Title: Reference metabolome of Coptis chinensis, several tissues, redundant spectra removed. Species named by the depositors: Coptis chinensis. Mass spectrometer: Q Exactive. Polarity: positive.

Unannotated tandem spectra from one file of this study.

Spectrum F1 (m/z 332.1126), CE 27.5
ms2 <- data.frame(MZ = c(58.0660, 85.0291, 86.0971, 123.0437, 137.0597, 152.0702, 162.0549, 180.0653, 201.0860, 208.0604, 243.1341, 286.1071, 287.1137, 314.1021, 332.1110),
  int = c(40, 41, 130, 29, 65, 21, 126, 30, 25, 353, 40, 999, 53, 48, 605))

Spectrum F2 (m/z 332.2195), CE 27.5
ms2 <- data.frame(MZ = c(112.8838, 143.1074, 184.1441, 239.1825, 332.2202),
  int = c(11, 57, 13, 13, 999))

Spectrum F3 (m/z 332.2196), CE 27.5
ms2 <- data.frame(MZ = c(50.0256, 67.0550, 81.0707, 95.0861, 129.8528, 232.1362, 297.2060, 332.2197),
  int = c(11, 25, 19, 20, 12, 12, 15, 999))

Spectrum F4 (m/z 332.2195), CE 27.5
ms2 <- data.frame(MZ = c(60.0455, 95.0858, 251.9653, 304.0975, 314.2678, 332.2196),
  int = c(6, 7, 5, 5, 8, 999))

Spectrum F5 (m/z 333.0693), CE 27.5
ms2 <- data.frame(MZ = c(95.8477, 188.4854, 203.2514, 333.0692),
  int = c(11, 11, 13, 999))

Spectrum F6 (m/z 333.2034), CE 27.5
ms2 <- data.frame(MZ = c(57.0341, 81.9135, 119.0859, 215.0042, 315.2323, 333.2029),
  int = c(16, 13, 13, 16, 33, 999))

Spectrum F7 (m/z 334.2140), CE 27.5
ms2 <- data.frame(MZ = c(55.0552, 61.0169, 87.1202, 156.9809, 244.8590, 263.9803, 280.2634, 290.0813, 300.0193, 302.0816, 304.0615, 318.0765, 319.0837, 334.2140),
  int = c(20, 18, 19, 21, 20, 23, 23, 127, 19, 44, 112, 208, 283, 999))

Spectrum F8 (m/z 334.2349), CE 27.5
ms2 <- data.frame(MZ = c(58.9496, 75.8922, 94.9613, 95.0861, 109.1018, 158.9237, 180.1917, 194.1167, 242.2473, 286.2733, 290.0815, 302.0817, 304.0608, 318.0756, 319.0839, 327.7657, 334.2354),
  int = c(5, 6, 5, 6, 5, 6, 5, 7, 20, 7, 65, 32, 82, 98, 130, 6, 999))

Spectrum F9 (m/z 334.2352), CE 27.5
ms2 <- data.frame(MZ = c(93.0700, 220.1311, 276.0660, 289.1604, 290.0810, 302.0810, 304.0606, 318.0761, 319.0840, 334.2357),
  int = c(9, 10, 27, 7, 110, 33, 118, 171, 230, 999))

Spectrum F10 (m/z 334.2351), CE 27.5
ms2 <- data.frame(MZ = c(67.0111, 68.8789, 115.8770, 221.8214, 224.1259, 290.0812, 302.0801, 304.0605, 318.0751, 319.0846, 326.3730, 334.2352),
  int = c(7, 7, 9, 8, 49, 41, 12, 53, 72, 108, 9, 999))

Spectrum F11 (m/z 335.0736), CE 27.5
ms2 <- data.frame(MZ = c(119.0189, 133.0347, 145.0347, 151.0447, 163.0450, 171.0500, 175.0450, 187.0455, 193.0558, 201.0604, 217.0915, 218.9229, 219.0715, 231.0723, 243.0353, 248.9335, 249.0818, 260.1197, 261.0816, 275.0598, 291.0919, 335.0720),
  int = c(55, 153, 157, 43, 169, 39, 467, 41, 53, 348, 62, 164, 64, 130, 46, 45, 118, 34, 57, 54, 123, 999))

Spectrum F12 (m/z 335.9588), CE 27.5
ms2 <- data.frame(MZ = c(275.0934, 278.0802, 291.0883, 292.0965, 304.0965, 306.0758, 320.0916, 321.0993),
  int = c(45, 64, 27, 856, 175, 338, 999, 965))

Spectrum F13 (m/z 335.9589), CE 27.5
ms2 <- data.frame(MZ = c(275.0940, 278.0811, 291.0896, 292.0966, 304.0967, 306.0758, 318.0755, 320.0917, 321.0994),
  int = c(46, 68, 27, 853, 178, 291, 30, 999, 956))

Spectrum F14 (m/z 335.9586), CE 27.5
ms2 <- data.frame(MZ = c(275.0945, 278.0805, 291.0888, 292.0966, 304.0966, 306.0759, 320.0917, 321.0995),
  int = c(40, 70, 22, 837, 172, 325, 999, 992))

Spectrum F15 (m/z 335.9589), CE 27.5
ms2 <- data.frame(MZ = c(275.0936, 278.0813, 291.0894, 292.0966, 304.0966, 306.0760, 320.0917, 321.0995),
  int = c(42, 53, 27, 827, 179, 292, 999, 974))

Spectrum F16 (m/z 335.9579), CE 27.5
ms2 <- data.frame(MZ = c(275.0960, 278.0820, 292.0965, 304.0973, 306.0760, 320.0917, 321.0995),
  int = c(32, 65, 823, 162, 282, 999, 973))

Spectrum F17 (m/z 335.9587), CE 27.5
ms2 <- data.frame(MZ = c(275.0945, 278.0807, 291.0887, 292.0967, 304.0968, 306.0761, 320.0917, 321.0995),
  int = c(39, 61, 22, 858, 177, 293, 999, 952))

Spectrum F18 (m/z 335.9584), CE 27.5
ms2 <- data.frame(MZ = c(275.0938, 278.0805, 291.0883, 292.0967, 304.0966, 306.0762, 320.0917, 321.0995),
  int = c(35, 71, 33, 869, 186, 307, 999, 964))

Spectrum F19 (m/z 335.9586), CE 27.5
ms2 <- data.frame(MZ = c(275.0935, 278.0808, 291.0895, 292.0967, 304.0967, 306.0761, 318.0758, 320.0918, 321.0996),
  int = c(42, 51, 39, 863, 192, 328, 23, 981, 999))

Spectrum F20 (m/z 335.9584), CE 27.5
ms2 <- data.frame(MZ = c(275.0945, 278.0807, 292.0965, 304.0969, 306.0758, 318.0770, 320.0916, 321.0993),
  int = c(38, 63, 845, 185, 291, 28, 999, 979))

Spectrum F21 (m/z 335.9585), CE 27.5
ms2 <- data.frame(MZ = c(275.0935, 278.0806, 291.0876, 292.0964, 304.0964, 306.0755, 320.0913, 321.0992),
  int = c(49, 57, 26, 812, 174, 310, 999, 931))

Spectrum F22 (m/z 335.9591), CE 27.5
ms2 <- data.frame(MZ = c(275.0947, 278.0803, 291.0888, 292.0965, 304.0966, 306.0759, 318.0768, 320.0916, 321.0994),
  int = c(32, 69, 25, 872, 185, 302, 28, 999, 922))

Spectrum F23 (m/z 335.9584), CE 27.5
ms2 <- data.frame(MZ = c(275.0938, 278.0801, 291.0887, 292.0966, 304.0966, 306.0760, 320.0916, 321.0994),
  int = c(44, 69, 25, 892, 162, 316, 999, 909))

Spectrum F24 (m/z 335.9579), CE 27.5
ms2 <- data.frame(MZ = c(275.0960, 278.0820, 292.0965, 304.0973, 306.0760, 320.0917, 321.0995),
  int = c(32, 65, 823, 162, 282, 999, 973))

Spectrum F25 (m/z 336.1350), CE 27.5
ms2 <- data.frame(MZ = c(131.0495, 175.0756, 233.0968, 260.0820, 261.0908, 262.0992, 273.0912, 275.1070, 277.1205, 278.0931, 287.1068, 289.0853, 290.0938, 292.0638, 292.0962, 293.1165, 303.1016, 304.0999, 305.1171, 306.0782, 320.0911, 321.1099),
  int = c(35, 88, 96, 25, 229, 103, 81, 23, 30, 111, 23, 244, 176, 35, 335, 169, 91, 91, 682, 201, 621, 999))

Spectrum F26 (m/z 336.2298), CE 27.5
ms2 <- data.frame(MZ = c(165.1272, 166.1311, 292.0655, 292.0966, 304.0962, 306.0765, 308.0909, 308.1257, 318.2511, 320.0582, 320.0917, 321.0621, 321.0994, 336.2291),
  int = c(55, 79, 23, 581, 58, 193, 82, 20, 70, 38, 999, 26, 651, 64))

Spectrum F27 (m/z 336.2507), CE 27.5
ms2 <- data.frame(MZ = c(206.1154, 275.0945, 278.0797, 291.0891, 292.0967, 304.0959, 306.0757, 308.0930, 318.2457, 320.0918, 321.0624, 321.0996, 336.2515),
  int = c(373, 25, 33, 25, 760, 129, 272, 25, 22, 999, 27, 941, 192))

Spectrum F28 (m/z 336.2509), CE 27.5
ms2 <- data.frame(MZ = c(194.1142, 275.0943, 278.0818, 292.0609, 292.0968, 304.0956, 306.0761, 308.0919, 308.1253, 320.0556, 320.0914, 321.0635, 321.0991, 334.0708, 336.2511),
  int = c(21, 29, 55, 123, 553, 97, 231, 225, 24, 123, 891, 102, 828, 31, 999))

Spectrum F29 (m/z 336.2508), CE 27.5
ms2 <- data.frame(MZ = c(275.0931, 278.0802, 292.0964, 304.0960, 306.0754, 307.0837, 320.0916, 321.0993, 336.2517),
  int = c(47, 60, 800, 151, 271, 21, 931, 999, 347))

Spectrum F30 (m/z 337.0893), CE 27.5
ms2 <- data.frame(MZ = c(50.4710, 53.5175, 68.2859, 73.4190, 99.8399, 174.7524, 279.8471, 337.0894),
  int = c(14, 16, 21, 16, 19, 21, 23, 999))
